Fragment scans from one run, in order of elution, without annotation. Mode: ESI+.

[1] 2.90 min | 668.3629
m/z         rel_int (%)
229.1386    100
212.0856    55
440.2449    36
230.1418    14
184.0884    12
201.1051    11
441.2478    10
167.0602    9
309.1359    8
343.1884    7

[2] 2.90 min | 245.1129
m/z         rel_int (%)
154.0509    100
120.0544    79
98.0308     19
172.0911    16
70.0317     14
153.0431    14
103.0255    10
245.1133    7
155.0542    6
217.1162    6

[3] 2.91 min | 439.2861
m/z         rel_int (%)
229.1387    100
326.1971    56
183.1291    39
70.0317     22
211.1265    18
86.0656     16
230.1422    14
120.0542    14
327.2005    14
126.0291    9

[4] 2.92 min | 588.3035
m/z         rel_int (%)
360.1834    100
263.1255    99
344.1721    96
227.0861    62
199.0893    42
217.1165    41
229.1020    33
120.0542    31
70.0317     29
361.1859    27

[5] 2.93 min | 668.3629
m/z         rel_int (%)
229.1385    100
212.0854    54
440.2444    29
230.1417    14
184.0882    13
201.1052    12
167.0604    9
70.0316     9
441.2479    9
309.1351    8

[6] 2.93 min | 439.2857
m/z         rel_int (%)
229.1385    100
183.1292    86
211.1264    61
326.1971    46
70.0318     28
86.0656     21
120.0543    15
230.1414    15
184.1322    13
116.0438    11

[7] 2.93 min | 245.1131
m/z         rel_int (%)
154.0510    100
120.0544    95
98.0307     22
153.0434    17
70.0314     17
172.0906    14
103.0255    14
86.0650     10
155.0555    7
217.1158    6

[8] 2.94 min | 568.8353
m/z         rel_int (%)
230.0975    100
468.2409    24
226.1025    24
326.1971    22
213.0696    15
339.1936    15
229.1385    14
231.1003    13
129.0769    11
70.0318     9

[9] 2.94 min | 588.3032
m/z         rel_int (%)
344.1721    100
227.0863    66
199.0890    48
217.1163    41
229.1021    34
360.1832    33
263.1254    32
120.0545    23
245.1118    22
345.1750    21

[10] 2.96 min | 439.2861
m/z         rel_int (%)
183.1293    100
211.1265    73
229.1383    37
70.0317     20
116.0437    16
326.1971    15
86.0655     15
184.1325    15
212.1296    11
324.2176    7

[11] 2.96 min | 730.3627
m/z         rel_int (%)
244.1506    100
730.3620    71
217.1164    28
340.1233    19
226.1386    17
245.1535    14
147.0895    13
488.2834    13
129.0768    11
70.0318     10

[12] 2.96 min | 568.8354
m/z         rel_int (%)
230.0973    100
326.1973    44
229.1383    36
226.1022    30
468.2407    26
339.1935    19
129.0768    17
120.0544    16
231.1001    15
183.1295    14

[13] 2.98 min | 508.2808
m/z         rel_int (%)
136.0511    100
229.1384    93
244.1505    92
337.2141    80
217.1163    71
365.2101    47
183.1295    45
155.0590    45
120.0546    38
233.1127    31

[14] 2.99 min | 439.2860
m/z         rel_int (%)
183.1294    100
211.1265    70
229.1384    39
70.0318     22
86.0656     20
116.0437    19
326.1974    18
184.1325    14
120.0544    11
212.1295    10

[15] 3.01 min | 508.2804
m/z         rel_int (%)
136.0510    100
244.1506    93
120.0541    83
337.2140    76
217.1163    70
229.1387    70
183.1291    61
155.0590    54
326.1970    49
365.2100    49

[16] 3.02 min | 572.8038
m/z         rel_int (%)
229.1385    100
360.1827    41
215.1217    34
243.1180    30
217.1165    23
265.1044    23
263.1250    21
183.1292    19
136.0513    18
120.0543    17

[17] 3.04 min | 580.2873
m/z         rel_int (%)
120.0543    100
580.2865    92
129.0766    81
433.2126    42
268.1264    39
86.0654     30
183.1292    23
136.0511    20
286.1377    20
251.0986    19

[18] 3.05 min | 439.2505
m/z         rel_int (%)
120.0543    100
183.1292    74
229.1382    62
86.0660     56
136.0509    50
211.1262    43
70.0318     41
169.1121    36
129.0766    33
326.1964    23

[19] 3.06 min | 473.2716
m/z         rel_int (%)
229.1382    100
217.1162    30
70.0315     25
120.0541    19
230.1413    17
86.0656     13
183.1293    12
129.0764    8
245.1131    7
263.1250    7

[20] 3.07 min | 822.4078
m/z         rel_int (%)
326.1609    100
263.1252    55
197.1098    44
588.3011    38
169.1122    38
560.2695    36
166.0642    21
397.2006    19
332.1497    18
327.1636    15

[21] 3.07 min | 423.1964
m/z         rel_int (%)
120.0541    100
188.0509    51
146.0363    17
191.0987    17
129.0767    17
159.0695    13
110.0426    10
121.0576    10
86.0656     9
205.0790    8

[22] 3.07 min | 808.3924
m/z         rel_int (%)
326.1609    100
263.1256    91
197.1098    67
169.1121    66
546.2541    55
229.1384    44
588.3009    37
518.2583    36
166.0647    32
318.1345    30

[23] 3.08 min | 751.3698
m/z         rel_int (%)
263.1252    100
489.2305    98
326.1609    71
261.1095    71
751.3684    70
233.1124    50
197.1097    45
169.1125    39
360.1838    36
166.0649    35

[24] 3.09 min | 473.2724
m/z         rel_int (%)
229.1387    100
217.1166    33
70.0317     32
120.0544    27
183.1294    26
86.0653     21
230.1417    17
129.0771    14
167.0600    14
110.0435    10

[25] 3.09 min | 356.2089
m/z         rel_int (%)
86.0654     100
197.1096    62
120.0543    34
129.0764    30
129.0406    29
110.0436    25
84.0129     23
132.0765    21
70.0315     14
84.0495     12

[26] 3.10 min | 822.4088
m/z         rel_int (%)
326.1612    100
244.1140    82
229.1384    76
197.1094    73
263.1259    72
169.1124    71
129.0770    52
155.0583    49
120.0549    46
183.1295    41

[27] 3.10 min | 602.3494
m/z         rel_int (%)
279.1215    100
183.1293    80
211.1265    73
120.0545    59
86.0654     56
229.1383    48
70.0317     41
129.0766    38
136.0510    38
233.1123    32

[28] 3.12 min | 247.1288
m/z         rel_int (%)
120.0543    100
174.1071    58
113.0073    18
103.0257    17
110.0437    9
91.0236     8
156.0665    6
121.0581    6
72.0479     5
105.0415    5

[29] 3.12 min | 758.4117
m/z         rel_int (%)
344.1728    100
244.1139    57
229.1384    43
227.0861    36
588.3033    24
217.1160    23
169.1128    23
183.1292    22
120.0545    20
245.1138    19

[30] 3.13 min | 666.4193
m/z         rel_int (%)
229.1385    100
183.1290    92
211.1265    88
357.2047    68
120.0544    51
343.1884    47
326.1960    47
226.1023    43
86.0655     37
129.0768    37

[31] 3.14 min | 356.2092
m/z         rel_int (%)
86.0652     100
197.1097    75
120.0545    43
110.0430    32
84.0133     29
132.0761    28
129.0770    28
195.1301    17
84.0497     17
70.0317     16

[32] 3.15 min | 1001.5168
m/z         rel_int (%)
1001.5160   100
594.3241    41
365.2103    23
229.1386    21
337.2149    18
772.4058    16
230.0980    14
530.2947    13
595.3266    13
741.3951    7

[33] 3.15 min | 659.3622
m/z         rel_int (%)
229.1385    100
86.0656     71
120.0545    51
129.0767    39
183.1292    38
286.1276    35
70.0316     34
244.1145    33
360.1838    33
155.0590    32

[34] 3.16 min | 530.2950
m/z         rel_int (%)
229.1384    100
155.0589    52
127.0610    42
230.1416    17
70.0317     15
120.0542    11
284.1267    9
183.1295    5
156.0618    5
217.1167    5

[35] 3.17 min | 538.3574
m/z         rel_int (%)
229.1384    100
211.1267    59
183.1293    51
120.0541    22
215.1212    20
70.0317     19
169.1123    16
230.1419    16
86.0657     15
197.1098    15

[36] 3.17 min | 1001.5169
m/z         rel_int (%)
1001.5155   100
594.3243    43
365.2108    23
337.2138    20
772.4065    18
230.0974    15
595.3262    14
229.1387    13
998.5410    9
427.2486    8

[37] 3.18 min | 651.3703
m/z         rel_int (%)
427.2494    100
183.1293    56
211.1264    54
330.1928    44
120.0542    29
280.1883    28
322.1654    28
428.2522    27
129.0770    22
70.0315     21

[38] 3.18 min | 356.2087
m/z         rel_int (%)
120.0546    100
110.0436    90
129.0773    63
86.0655     62
70.0317     53
84.0499     50
195.1304    37
136.0518    23
183.1288    22
170.0396    21

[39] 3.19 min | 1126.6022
m/z         rel_int (%)
1126.6012   100
365.2103    25
337.2145    24
608.3769    24
244.1509    10
609.3787    8
372.1483    6
673.2990    6
519.2222    5
366.2140    5

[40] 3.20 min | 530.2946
m/z         rel_int (%)
229.1385    100
155.0588    56
127.0610    42
120.0544    34
86.0656     20
70.0316     20
129.0769    17
110.0436    15
183.1293    15
230.1411    14

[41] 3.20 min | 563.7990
m/z         rel_int (%)
217.1166    100
244.1503    70
337.2138    66
120.0542    51
183.1292    49
155.0590    47
365.2095    47
136.0508    42
245.1131    34
70.0319     33

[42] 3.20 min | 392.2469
m/z         rel_int (%)
120.0542    100
86.0654     32
121.0579    11
110.0435    9
233.1490    8
166.0642    8
197.1093    7
129.0771    6
199.1612    6
84.0497     5

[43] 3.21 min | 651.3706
m/z         rel_int (%)
211.1266    100
183.1295    84
330.1925    68
120.0545    50
427.2505    49
86.0656     42
129.0767    40
229.1384    28
70.0318     25
136.0507    22

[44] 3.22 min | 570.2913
m/z         rel_int (%)
263.1253    100
360.1830    91
473.2722    28
70.0316     24
361.1867    23
264.1287    20
120.0544    19
183.1292    17
169.1129    17
229.1379    15

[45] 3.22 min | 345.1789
m/z         rel_int (%)
273.1543    100
345.1791    60
274.1576    14
110.0438    6
223.1385    2
120.0547    2
129.0771    2
70.0318     2

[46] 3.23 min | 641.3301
m/z         rel_int (%)
183.1294    100
286.1637    50
120.0543    48
211.1266    27
330.2073    26
245.1135    16
217.1163    15
70.0315     14
538.2990    14
425.2115    12

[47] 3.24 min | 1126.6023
m/z         rel_int (%)
1126.6008   100
360.1844    31
365.2112    25
608.3767    24
286.1631    20
566.2963    17
229.1386    17
337.2134    17
183.1296    16
538.2989    14

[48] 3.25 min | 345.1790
m/z         rel_int (%)
273.1540    100
345.1790    58
274.1577    14
271.1384    7
343.1640    4
110.0431    2

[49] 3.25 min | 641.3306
m/z         rel_int (%)
183.1294    100
120.0543    53
286.1636    48
211.1267    30
330.2069    24
245.1139    18
217.1165    16
70.0317     15
184.1326    13
538.2999    13

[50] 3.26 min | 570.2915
m/z         rel_int (%)
263.1252    100
360.1830    75
473.2717    57
169.1123    28
70.0315     22
376.2149    22
361.1861    22
197.1098    21
217.1165    21
120.0543    19

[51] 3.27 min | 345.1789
m/z         rel_int (%)
273.1539    100
345.1787    51
271.1381    18
274.1571    14
343.1638    8
110.0435    3

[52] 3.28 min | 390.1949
m/z         rel_int (%)
120.0544    100
86.0658     22
110.0435    14
231.0981    14
317.1822    13
121.0576    11
129.0774    10
186.0712    9
84.0130     8
197.1096    8

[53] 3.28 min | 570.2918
m/z         rel_int (%)
263.1251    100
360.1829    76
473.2719    41
70.0316     23
169.1121    23
264.1278    21
217.1165    20
120.0540    20
361.1863    19
197.1091    18

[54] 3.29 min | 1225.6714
m/z         rel_int (%)
1225.6687   100
608.3765    24
365.2107    19
337.2133    14
609.3752    7
217.1164    6
244.1508    5
471.2202    4
852.5001    4
618.2925    4

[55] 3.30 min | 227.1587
m/z         rel_int (%)
86.0654     100
154.1360    90
114.0645    70
182.1339    56
72.0114     37
98.0668     17
227.1579    12
182.0638    11
110.0468    9
199.1622    8

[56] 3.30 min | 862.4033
m/z         rel_int (%)
263.1252    100
326.1604    63
372.1479    38
169.1124    35
471.2197    28
197.1103    22
443.2243    21
264.1275    17
600.2668    14
166.0641    12

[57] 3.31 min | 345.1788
m/z         rel_int (%)
273.1533    100
271.1385    60
345.1784    57
343.1640    25
110.0432    18
274.1586    13
120.0545    13
129.0756    9
70.0321     8
84.0496     7

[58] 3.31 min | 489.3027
m/z         rel_int (%)
183.1294    100
120.0545    89
261.1454    49
211.1264    39
86.0653     38
217.1169    34
245.1135    30
227.1586    27
70.0319     27
342.2285    17

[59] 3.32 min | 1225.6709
m/z         rel_int (%)
1225.6696   100
608.3768    31
365.2102    19
337.2138    16
326.1979    12
360.1830    11
609.3719    10
552.3717    10
183.1298    9
244.1496    8

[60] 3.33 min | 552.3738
m/z         rel_int (%)
229.1385    100
211.1266    49
183.1295    40
230.1418    15
70.0318     11
324.2180    9
212.1297    7
552.3739    7
86.0657     7
184.1329    5

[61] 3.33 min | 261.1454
m/z         rel_int (%)
120.0542    100
188.1237    20
103.0259    14
105.0416    11
113.0071    9
121.0579    6
132.0556    6
114.0638    5
110.0439    5
216.1206    5

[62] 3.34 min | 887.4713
m/z         rel_int (%)
887.4705    100
480.2776    61
365.2094    56
337.2137    41
481.2817    15
627.3503    15
772.4060    14
183.1287    14
211.1261    13
229.1383    12

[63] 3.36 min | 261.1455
m/z         rel_int (%)
120.0543    100
188.1239    27
103.0256    13
105.0415    12
113.0076    9
121.0581    9
110.0432    8
98.9466     7
86.0662     6
132.0557    5

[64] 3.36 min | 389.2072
m/z         rel_int (%)
389.2070    100
331.1988    31
332.2029    7
387.1920    6
120.0547    5
129.0770    3
317.1819    3
86.0655     3
110.0442    2
273.1532    2

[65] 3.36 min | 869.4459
m/z         rel_int (%)
344.1726    100
217.1164    43
227.0856    34
229.1386    33
588.3024    22
211.1267    21
345.1762    18
379.1904    17
183.1295    16
552.3710    14

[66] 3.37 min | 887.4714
m/z         rel_int (%)
383.2219    100
887.4714    83
229.1382    63
365.2101    55
480.2772    54
337.2136    45
627.3511    38
211.1270    24
183.1298    22
245.1133    22

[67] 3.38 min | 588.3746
m/z         rel_int (%)
245.1134    100
217.1165    69
211.1266    62
183.1294    62
358.2037    49
120.0545    27
86.0656     23
324.2179    20
246.1167    19
471.2919    19

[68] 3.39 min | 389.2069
m/z         rel_int (%)
389.2073    100
331.1988    36
387.1907    25
120.0543    13
110.0433    8
332.2021    8
329.1829    8
86.0656     7
129.0764    6
70.0320     5

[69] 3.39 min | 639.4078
m/z         rel_int (%)
229.1385    100
183.1293    75
342.2292    62
211.1264    55
155.0591    37
298.1649    18
127.0609    17
217.1165    14
70.0317     14
284.1276    13

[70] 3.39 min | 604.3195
m/z         rel_int (%)
229.1385    100
376.1608    25
120.0543    21
183.1294    17
268.1520    15
70.0320     12
201.0869    10
230.1409    10
104.0244    9
229.0844    9

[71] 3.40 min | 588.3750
m/z         rel_int (%)
245.1135    100
217.1165    72
183.1294    65
211.1266    61
358.2038    45
120.0545    33
86.0656     25
246.1167    19
324.2177    18
231.1544    18

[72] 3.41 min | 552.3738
m/z         rel_int (%)
229.1386    100
211.1266    50
183.1293    44
230.1415    14
70.0318     11
86.0654     10
324.2178    9
212.1296    7
184.1329    6
552.3716    6

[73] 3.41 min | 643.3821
m/z         rel_int (%)
183.1293    100
342.2292    86
211.1266    72
155.0590    59
127.0612    28
284.1269    25
229.1385    20
343.2327    20
245.1710    18
302.1384    15

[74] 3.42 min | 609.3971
m/z         rel_int (%)
229.1384    100
268.1520    34
183.1293    32
211.1263    14
230.1413    14
70.0315     12
143.0942    9
171.0919    8
439.2847    6
269.1547    6

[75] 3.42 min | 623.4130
m/z         rel_int (%)
540.0038    100
229.1385    92
477.9854    38
558.0152    32
183.1292    28
282.1681    25
393.9643    23
475.9893    21
455.9821    21
211.1267    19

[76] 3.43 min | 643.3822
m/z         rel_int (%)
183.1293    100
342.2290    74
211.1267    71
155.0589    54
127.0611    28
284.1269    22
343.2320    17
302.1382    17
245.1708    16
229.1385    15

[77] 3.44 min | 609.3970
m/z         rel_int (%)
229.1385    100
183.1289    34
268.1512    33
120.0543    20
211.1264    16
230.1422    16
70.0322     15
86.0654     15
537.2870    13
129.0770    12

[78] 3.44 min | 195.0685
m/z         rel_int (%)
138.0418    100
110.0438    32
195.0686    26
123.0163    16
83.0283     8
154.0496    7
109.0118    7
139.0439    5
137.0469    4
70.0316     3

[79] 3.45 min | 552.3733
m/z         rel_int (%)
229.1380    100
183.1293    57
211.1266    46
120.0543    33
86.0658     30
136.0509    25
70.0315     22
129.0768    21
230.1414    18
110.0429    16

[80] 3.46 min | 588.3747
m/z         rel_int (%)
211.1266    100
245.1134    95
183.1293    91
263.1250    78
217.1165    71
120.0543    46
358.2038    41
86.0657     36
70.0317     28
324.2176    24

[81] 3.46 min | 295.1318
m/z         rel_int (%)
120.0544    100
222.1111    18
130.0401    15
103.0258    12
113.0074    12
121.0578    9
131.0464    8
110.0431    7
205.0829    4
91.0243     4

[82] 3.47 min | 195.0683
m/z         rel_int (%)
138.0417    100
110.0435    28
195.0686    24
123.0163    13
83.0295     8
70.0313     7
98.0309     6
109.0121    5
154.0514    5
139.0441    3

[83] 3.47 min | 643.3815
m/z         rel_int (%)
183.1296    100
211.1264    71
120.0542    47
155.0591    43
229.1390    40
342.2290    35
86.0658     31
129.0771    29
70.0320     28
263.1239    25

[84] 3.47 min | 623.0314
m/z         rel_int (%)
540.0039    100
623.0313    83
477.9856    39
558.0146    30
393.9634    25
475.9900    23
455.9829    19
413.9706    15
415.9672    14
331.9447    13

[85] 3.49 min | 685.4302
m/z         rel_int (%)
211.1266    100
183.1293    83
245.1135    63
441.3017    57
324.2176    38
217.1165    38
231.1543    30
685.4289    25
342.1716    24
455.2606    24

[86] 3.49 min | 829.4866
m/z         rel_int (%)
441.3016    100
211.1264    78
183.1295    58
242.0987    47
829.4854    46
324.2173    44
361.1787    40
599.3166    36
217.1164    35
442.3043    30

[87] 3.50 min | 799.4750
m/z         rel_int (%)
441.3019    100
211.1264    87
183.1294    62
212.0854    56
331.1666    49
569.3063    42
217.1165    40
324.2185    40
360.1829    33
799.4738    33

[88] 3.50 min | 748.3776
m/z         rel_int (%)
233.1125    100
261.1096    41
376.1785    23
211.1265    22
183.1293    20
234.1160    13
212.1296    12
469.2402    12
184.1325    11
155.0586    11

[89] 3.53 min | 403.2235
m/z         rel_int (%)
331.1992    100
403.2234    51
332.2028    21
333.2052    3

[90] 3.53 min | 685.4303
m/z         rel_int (%)
211.1266    100
183.1293    89
245.1142    67
441.3025    47
229.1385    45
217.1168    42
324.2181    34
342.1731    30
360.1828    27
231.1542    26

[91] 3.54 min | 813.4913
m/z         rel_int (%)
441.3017    100
211.1268    93
183.1294    70
813.4886    55
324.2184    49
217.1164    49
345.1824    48
226.1024    48
583.3221    36
809.9489    31

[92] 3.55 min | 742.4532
m/z         rel_int (%)
211.1268    100
183.1296    88
441.3017    71
155.0591    52
324.2180    39
231.1544    32
284.1273    28
399.1964    26
742.4509    24
512.2833    24

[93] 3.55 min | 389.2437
m/z         rel_int (%)
389.2434    100
387.2280    13
120.0537    2
129.0773    2
110.0438    2
86.0654     1
70.0317     1
156.0536    1
84.0493     1
331.1986    1

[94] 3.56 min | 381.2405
m/z         rel_int (%)
110.0433    100
131.0445    85
120.0541    66
129.0763    63
70.0308     51
84.0496     43
86.0653     40
231.1081    37
103.0466    31
136.0522    26

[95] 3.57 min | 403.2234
m/z         rel_int (%)
331.1992    100
329.1834    78
403.2225    45
401.2073    35
332.2028    19
330.1870    11
120.0547    4
110.0433    3
333.2049    2
273.1544    2

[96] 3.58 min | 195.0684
m/z         rel_int (%)
138.0416    100
110.0434    30
195.0685    27
123.0164    12
83.0286     9
109.0125    6
154.0499    6
124.0868    4
98.0296     4
139.0439    4

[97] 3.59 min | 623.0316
m/z         rel_int (%)
540.0037    100
623.0318    84
477.9848    40
558.0147    33
393.9638    25
475.9890    24
455.9836    21
415.9661    15
413.9717    15
331.9442    12

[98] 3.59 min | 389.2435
m/z         rel_int (%)
389.2434    100
387.2272    55
110.0437    17
120.0545    16
70.0318     13
84.0499     11
129.0770    11
86.0657     8
136.0508    5
156.0555    4

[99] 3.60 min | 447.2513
m/z         rel_int (%)
447.2509    100
389.2433    29
390.2467    8
375.2287    5
110.0435    3
331.1978    3
129.0771    2
120.0539    2
70.0313     2
376.2321    1

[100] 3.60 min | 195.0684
m/z         rel_int (%)
138.0417    100
195.0685    28
110.0437    27
123.0164    15
83.0288     9
154.0505    6
109.0116    5
70.0312     5
139.0454    4
124.0867    4

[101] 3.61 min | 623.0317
m/z         rel_int (%)
540.0037    100
623.0311    85
477.9847    40
558.0143    32
393.9628    25
475.9896    23
455.9829    19
413.9704    16
415.9660    15
331.9443    12

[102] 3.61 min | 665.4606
m/z         rel_int (%)
229.1383    100
183.1287    49
211.1266    36
324.2168    22
439.2860    18
595.3301    15
227.1597    15
342.2299    14
70.0317     13
230.1413    12

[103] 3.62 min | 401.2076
m/z         rel_int (%)
329.1837    100
401.2075    54
331.1988    50
110.0434    19
330.1851    19
129.0766    13
120.0548    13
84.0493     9
70.0314     8
332.2039    8

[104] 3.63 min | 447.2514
m/z         rel_int (%)
447.2510    100
389.2429    33
390.2476    8
445.2350    7
129.0775    3
110.0430    3
387.2267    2
331.1987    2
86.0656     2
120.0538    2

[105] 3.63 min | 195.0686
m/z         rel_int (%)
138.0417    100
110.0438    31
195.0681    21
123.0163    14
83.0289     7
154.0503    6
98.0309     4
70.0322     4
109.0123    4
139.0440    4

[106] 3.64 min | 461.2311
m/z         rel_int (%)
389.2069    100
461.2314    71
390.2101    26
331.1989    20
403.2212    8
110.0440    8
120.0535    7
129.0777    6
332.2036    5
335.2264    4

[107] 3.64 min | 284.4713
m/z         rel_int (%)
110.0436    100
211.1009    47
156.0538    46
235.1031    29
70.0320     16
228.1285    13
162.0809    11
166.0389    10
207.1055    10
185.0821    9

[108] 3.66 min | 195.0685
m/z         rel_int (%)
138.0417    100
110.0438    35
195.0681    30
123.0170    17
83.0292     10
70.0315     6
154.0521    6
109.0116    6
124.0860    4
139.0445    4

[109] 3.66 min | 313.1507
m/z         rel_int (%)
313.1508    100
110.0442    31
120.0537    16
271.1014    16
255.1429    15
84.0499     13
70.0311     9
129.0786    8
86.0644     8
130.0388    7

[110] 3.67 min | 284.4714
m/z         rel_int (%)
110.0433    100
211.1012    59
156.0545    46
235.1028    33
228.1292    17
70.0314     14
207.1049    13
162.0803    11
169.0784    10
185.0841    10

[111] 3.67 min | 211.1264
m/z         rel_int (%)
110.0434    100
154.0513    48
70.0315     42
138.1037    34
211.1249    30
98.0307     26
93.0152     22
183.1276    21
83.0285     21
114.0647    18

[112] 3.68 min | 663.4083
m/z         rel_int (%)
229.1383    100
322.1656    29
183.1290    22
230.1416    15
70.0314     13
239.1237    7
323.1682    6
439.2853    5
211.1256    5
407.2578    4

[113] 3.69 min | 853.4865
m/z         rel_int (%)
183.1293    100
413.1759    82
385.1799    73
623.3181    49
595.3228    44
211.1268    41
441.3018    40
266.1001    38
510.2315    37
324.2176    23

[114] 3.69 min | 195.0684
m/z         rel_int (%)
138.0418    100
110.0434    30
195.0683    30
123.0166    19
83.0289     7
98.0310     6
139.0436    6
154.0508    6
109.0119    4
70.0322     3

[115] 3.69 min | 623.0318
m/z         rel_int (%)
540.0035    100
623.0316    86
477.9855    40
558.0152    35
475.9896    23
393.9632    23
455.9827    21
413.9700    16
415.9663    14
331.9435    13

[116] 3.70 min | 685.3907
m/z         rel_int (%)
685.3908    100
572.3054    29
573.3062    9
229.1378    7
475.2521    4
183.1293    4
429.2413    3
211.1270    3
120.0543    3
70.0315     3

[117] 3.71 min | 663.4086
m/z         rel_int (%)
229.1381    100
322.1656    25
183.1290    22
230.1415    15
70.0316     13
239.1238    8
323.1696    6
211.1265    4
407.2571    4
197.1091    4

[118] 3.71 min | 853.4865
m/z         rel_int (%)
183.1291    100
441.3014    67
385.1796    60
413.1749    59
211.1266    58
324.2177    38
266.0992    34
595.3221    33
510.2312    30
623.3174    28

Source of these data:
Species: Paenibacillus
MS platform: impact HD
Preparation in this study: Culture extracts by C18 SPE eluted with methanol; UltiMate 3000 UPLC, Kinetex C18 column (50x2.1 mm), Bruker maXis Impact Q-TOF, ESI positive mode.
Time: 48 h
Material: bacterial culture extract
Medium: Nutrient Broth
Data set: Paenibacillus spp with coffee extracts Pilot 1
